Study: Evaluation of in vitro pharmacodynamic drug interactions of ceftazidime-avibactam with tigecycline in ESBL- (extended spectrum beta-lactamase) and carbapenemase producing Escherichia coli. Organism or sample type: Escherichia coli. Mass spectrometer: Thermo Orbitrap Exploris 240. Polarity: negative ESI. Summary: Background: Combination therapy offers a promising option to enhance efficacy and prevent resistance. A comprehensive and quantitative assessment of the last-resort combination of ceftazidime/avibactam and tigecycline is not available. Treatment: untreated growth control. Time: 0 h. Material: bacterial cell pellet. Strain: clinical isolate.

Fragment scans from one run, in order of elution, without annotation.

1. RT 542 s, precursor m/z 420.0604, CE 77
(59.0140 50)
(92.0476 100)
(94.9095 5)
(141.0173 37)
(174.0509 71)
(257.0547 6)

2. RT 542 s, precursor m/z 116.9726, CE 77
(46.0110 24)
(59.0138 100)
(73.0298 48)
(87.9136 20)

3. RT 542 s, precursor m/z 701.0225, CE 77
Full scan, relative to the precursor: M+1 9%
(127.0015 49)
(141.0171 100)
(209.0046 7)
(223.0197 9)
(291.0088 3)
(305.0246 4)

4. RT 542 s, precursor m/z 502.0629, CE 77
(59.0140 49)
(92.0476 100)
(141.0169 45)
(162.0686 6)
(174.0506 75)
(220.8838 6)
(258.0829 6)
(313.1734 6)
(328.3902 6)
(361.0710 6)

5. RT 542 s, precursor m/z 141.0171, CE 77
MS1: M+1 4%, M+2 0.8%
(59.0139 100)

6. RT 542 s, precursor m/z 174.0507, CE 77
(59.0139 8)
(92.0476 100)

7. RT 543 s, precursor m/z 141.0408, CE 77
(59.0139 100)

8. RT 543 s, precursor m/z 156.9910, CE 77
(41.3731 8)
(42.5735 7)
(44.0605 8)
(51.0871 8)
(59.0139 100)
(81.9653 9)
(139.5930 9)
(144.5515 9)

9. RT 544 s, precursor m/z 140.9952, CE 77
(59.0139 100)

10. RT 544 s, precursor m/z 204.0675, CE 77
(76.0316 68)
(116.9937 2)
(122.0646 100)
(191.0895 2)

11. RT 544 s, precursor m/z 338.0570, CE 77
(59.0141 16)
(79.9215 11)
(92.0474 100)
(174.0506 22)
(197.0454 12)
(253.2583 13)

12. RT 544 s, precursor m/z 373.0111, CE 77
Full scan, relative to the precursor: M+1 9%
(59.0139 100)
(127.0015 86)
(141.0171 61)
